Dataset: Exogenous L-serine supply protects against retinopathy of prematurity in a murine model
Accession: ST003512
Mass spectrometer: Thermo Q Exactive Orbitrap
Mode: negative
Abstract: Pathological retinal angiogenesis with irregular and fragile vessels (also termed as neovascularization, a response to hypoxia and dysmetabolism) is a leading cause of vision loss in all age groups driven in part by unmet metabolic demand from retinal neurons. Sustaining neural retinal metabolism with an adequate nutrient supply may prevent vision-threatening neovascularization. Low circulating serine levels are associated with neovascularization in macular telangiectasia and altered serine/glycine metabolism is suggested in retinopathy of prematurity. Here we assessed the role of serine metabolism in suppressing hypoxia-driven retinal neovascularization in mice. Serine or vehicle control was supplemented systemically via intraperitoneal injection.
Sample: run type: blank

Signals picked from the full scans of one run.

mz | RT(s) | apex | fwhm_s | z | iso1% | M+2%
147.029 | 1586 | 1.0e4 | 6 | - | - | -
78.364 | 1587 | 6.9e3 | 32 | - | - | -
121.020 | 1592 | 7.5e3 | 10 | - | - | -
136.935 | 1594 | 2.3e4 | 7 | - | - | -
121.020 | 1596 | 7.8e3 | 15 | - | - | -
120.019 | 1598 | 3.9e4 | 80 | - | - | -
172.998 | 1601 | 3.6e4 | 7 | - | - | -
196.935 | 1603 | 1.1e4 | 55 | - | - | -
74.993 | 1603 | 8.9e3 | 49 | - | - | -
149.046 | 1604 | 1.0e4 | 16 | - | - | -
172.915 | 1607 | 4.0e4 | 8 | - | - | -
172.999 | 1607 | 3.3e4 | 26 | - | - | -
180.990 | 1607 | 6.3e3 | 44 | - | - | -
94.995 | 1608 | 3.7e4 | 7 | - | - | -
78.364 | 1608 | 6.5e3 | 23 | - | - | -
147.028 | 1611 | 8.4e3 | 16 | - | - | -
84.453 | 1613 | 7.8e3 | 33 | - | - | -
119.039 | 1615 | 1.7e4 | 15 | - | - | -
172.997 | 1616 | 3.8e4 | 14 | - | - | -
172.916 | 1616 | 2.6e4 | 8 | - | - | -
154.981 | 1616 | 1.9e4 | 14 | - | - | -
76.981 | 1616 | 1.6e4 | 15 | - | - | -
118.993 | 1616 | 1.0e4 | 8 | - | - | -
94.995 | 1619 | 2.6e4 | 4 | - | - | -
175.061 | 1619 | 8.3e3 | 36 | - | - | -
172.915 | 1620 | 4.0e4 | 5 | - | - | -
136.935 | 1620 | 2.5e4 | 25 | - | - | -
121.020 | 1622 | 7.7e3 | 45 | - | - | -
154.911 | 1623 | 1.9e4 | 12 | - | - | -
118.992 | 1623 | 1.8e4 | 12 | - | - | -
76.956 | 1623 | 1.6e4 | 12 | - | - | -
232.859 | 1623 | 6.5e3 | 64 | - | - | -
172.916 | 1624 | 4.1e4 | 7 | - | - | -
84.454 | 1624 | 7.5e3 | 38 | - | - | -
149.045 | 1627 | 7.2e3 | 14 | - | - | -
76.957 | 1629 | 1.2e4 | 5 | - | - | -
78.364 | 1630 | 7.6e3 | 16 | - | - | -
88.466 | 1630 | 6.5e3 | 45 | - | - | -
172.998 | 1631 | 3.8e4 | 10 | - | - | -
154.981 | 1631 | 1.9e4 | 10 | - | - | -
119.039 | 1631 | 1.7e4 | 10 | - | - | -
76.981 | 1631 | 1.6e4 | 10 | - | - | -
88.039 | 1633 | 7.1e3 | 12 | - | - | -
216.921 | 1634 | 1.6e4 | 136 | - | - | -
108.019 | 1634 | 1.3e4 | 59 | - | - | -
149.045 | 1634 | 7.8e3 | 12 | - | - | -
222.029 | 1634 | 7.2e3 | 130 | - | - | -
274.924 | 1635 | 6.6e3 | 157 | - | - | -
147.028 | 1637 | 9.7e3 | 26 | - | - | -
196.935 | 1638 | 1.2e4 | 10 | - | - | -
78.365 | 1638 | 7.4e3 | 46 | - | - | -
180.990 | 1638 | 6.8e3 | 10 | - | - | -
221.806 | 1641 | 6.4e3 | 45 | - | - | -
172.997 | 1642 | 3.8e4 | 34 | - | - | -
176.928 | 1642 | 2.5e4 | 119 | - | - | -
149.046 | 1645 | 9.9e3 | 10 | - | - | -
175.061 | 1646 | 1.1e4 | 22 | - | - | -
120.019 | 1649 | 4.0e4 | 175 | - | - | -
82.953 | 1649 | 2.0e4 | 108 | - | - | -
196.935 | 1649 | 1.0e4 | 12 | - | - | -
172.915 | 1654 | 4.2e4 | 11 | - | - | -
147.029 | 1654 | 8.8e3 | 11 | - | - | -
74.992 | 1654 | 7.4e3 | 23 | - | - | -
216.921 | 1657 | 1.3e4 | 26 | - | - | -
173.960 | 1657 | 9.9e3 | 5 | - | - | -
176.928 | 1659 | 2.3e4 | 22 | - | - | -
84.454 | 1659 | 7.6e3 | 10 | - | - | -
136.935 | 1660 | 2.5e4 | 49 | - | - | -
189.077 | 1660 | 9.0e3 | 16 | - | - | -
161.045 | 1660 | 7.4e3 | 15 | - | - | -
172.998 | 1661 | 3.8e4 | 31 | - | - | -
118.993 | 1665 | 1.7e4 | 29 | - | - | -
84.455 | 1667 | 6.4e3 | 6 | - | - | -
172.997 | 1668 | 2.4e4 | 7 | - | - | -
154.912 | 1668 | 2.0e4 | 29 | - | - | -
121.020 | 1671 | 7.3e3 | 49 | - | - | -
154.981 | 1672 | 1.9e4 | 31 | - | - | -
119.039 | 1672 | 1.7e4 | 52 | - | - | -
76.981 | 1672 | 1.7e4 | 14 | - | - | -
84.453 | 1672 | 7.8e3 | 5 | - | - | -
119.039 | 1674 | 1.5e4 | 10 | - | - | -
216.921 | 1674 | 1.2e4 | 7 | - | - | -
147.029 | 1674 | 9.3e3 | 12 | - | - | -
154.981 | 1675 | 1.7e4 | 12 | - | - | -
149.045 | 1676 | 1.2e4 | 18 | - | - | -
172.916 | 1678 | 4.2e4 | 26 | - | - | -
76.957 | 1678 | 1.5e4 | 30 | - | - | -
276.888 | 1679 | 6.8e3 | 92 | - | - | -
84.454 | 1680 | 7.1e3 | 10 | - | - | -
175.061 | 1683 | 1.2e4 | 40 | - | - | -
180.990 | 1683 | 7.1e3 | 40 | - | - | -
149.046 | 1685 | 1.1e4 | 12 | - | - | -
173.960 | 1686 | 1.1e4 | 36 | - | - | -
172.998 | 1687 | 3.8e4 | 15 | - | - | -
78.364 | 1689 | 7.7e3 | 8 | - | - | -
171.066 | 1690 | 1.0e4 | 82 | - | - | -
172.915 | 1691 | 3.9e4 | 7 | - | - | -
221.807 | 1693 | 6.5e3 | 72 | - | - | -
172.916 | 1696 | 4.0e4 | 5 | - | - | -
149.045 | 1696 | 1.4e4 | 14 | - | - | -
78.364 | 1696 | 8.6e3 | 8 | - | - | -
180.990 | 1698 | 7.4e3 | 11 | - | - | -
172.915 | 1700 | 3.3e4 | 7 | - | - | -
196.935 | 1700 | 1.0e4 | 52 | - | - | -
76.981 | 1704 | 1.3e4 | 16 | - | - | -
147.028 | 1704 | 7.4e3 | 26 | - | - | -
172.916 | 1705 | 4.1e4 | 7 | - | - | -
196.935 | 1706 | 1.1e4 | 25 | - | - | -
161.045 | 1709 | 6.8e3 | 8 | - | - | -
172.998 | 1712 | 3.8e4 | 32 | - | - | -
154.981 | 1712 | 2.0e4 | 42 | - | - | -
176.928 | 1713 | 2.6e4 | 52 | - | - | -
149.046 | 1713 | 1.4e4 | 16 | - | - | -
121.020 | 1715 | 7.5e3 | 14 | - | - | -
136.935 | 1716 | 2.3e4 | 23 | - | - | -
180.990 | 1720 | 7.1e3 | 26 | - | - | -
122.035 | 1722 | 3.8e4 | 101 | - | - | -
76.957 | 1722 | 1.6e4 | 26 | - | - | -
172.915 | 1723 | 4.0e4 | 16 | - | - | -
136.935 | 1723 | 2.1e4 | 5 | - | - | -
154.911 | 1723 | 1.9e4 | 15 | - | - | -
118.992 | 1723 | 1.6e4 | 19 | - | - | -
84.455 | 1723 | 6.8e3 | 23 | - | - | -
205.071 | 1724 | 7.9e3 | 70 | - | - | -
78.364 | 1726 | 6.9e3 | 32 | - | - | -
88.466 | 1726 | 6.9e3 | 21 | - | - | -
136.935 | 1727 | 2.4e4 | 19 | - | - | -
216.921 | 1728 | 1.5e4 | 29 | - | - | -
172.916 | 1732 | 3.4e4 | 12 | - | - | -
76.981 | 1732 | 1.5e4 | 12 | - | - | -
172.998 | 1734 | 3.7e4 | 12 | - | - | -
119.039 | 1734 | 1.5e4 | 19 | - | - | -
176.928 | 1737 | 2.4e4 | 15 | - | - | -
274.905 | 1737 | 6.3e3 | 75 | - | - | -
149.046 | 1738 | 1.5e4 | 23 | - | - | -
147.028 | 1738 | 9.1e3 | 19 | - | - | -
161.046 | 1742 | 1.1e4 | 34 | - | - | -
136.935 | 1746 | 2.1e4 | 5 | - | - | -
84.453 | 1749 | 7.8e3 | 26 | - | - | -
81.045 | 1752 | 1.6e4 | 11 | - | - | -
149.045 | 1754 | 1.5e4 | 8 | - | - | -
97.039 | 1754 | 8.6e3 | 75 | - | - | -
78.364 | 1754 | 8.0e3 | 8 | - | - | -
172.997 | 1764 | 3.9e4 | 25 | - | - | -
161.046 | 1764 | 8.5e3 | 8 | - | - | -
172.916 | 1767 | 3.6e4 | 11 | - | - | -
154.912 | 1767 | 1.7e4 | 11 | - | - | -
76.957 | 1767 | 1.5e4 | 11 | - | - | -
167.986 | 1768 | 6.6e3 | 8 | - | - | -
136.935 | 1769 | 2.4e4 | 29 | - | - | -
149.046 | 1769 | 1.2e4 | 8 | - | - | -
172.915 | 1771 | 4.0e4 | 10 | - | - | -
173.960 | 1774 | 1.1e4 | 29 | - | - | -
172.916 | 1776 | 4.0e4 | 8 | - | - | -
148.050 | 1778 | 3.7e4 | 103 | 1 | 8 | -
118.993 | 1778 | 1.4e4 | 10 | - | - | -
119.040 | 1778 | 1.3e4 | 10 | - | - | -
131.035 | 1779 | 2.7e4 | 92 | - | - | -
149.046 | 1779 | 1.6e4 | 12 | - | - | -
201.077 | 1779 | 9.7e3 | 18 | - | - | -
127.050 | 1779 | 9.3e3 | 36 | - | - | -
198.077 | 1779 | 7.7e3 | 19 | - | - | -
144.055 | 1780 | 1.0e4 | 25 | - | - | -
84.455 | 1780 | 7.8e3 | 10 | - | - | -
137.045 | 1780 | 6.7e3 | 37 | - | - | -
90.009 | 1782 | 1.2e4 | 15 | - | - | -
121.020 | 1782 | 7.8e3 | 51 | - | - | -
161.046 | 1783 | 1.3e4 | 16 | - | - | -
99.019 | 1783 | 9.7e3 | 29 | - | - | -
172.915 | 1787 | 4.3e4 | 11 | - | - | -
136.935 | 1787 | 2.2e4 | 10 | - | - | -
154.911 | 1787 | 2.0e4 | 33 | - | - | -
76.956 | 1787 | 1.6e4 | 33 | - | - | -
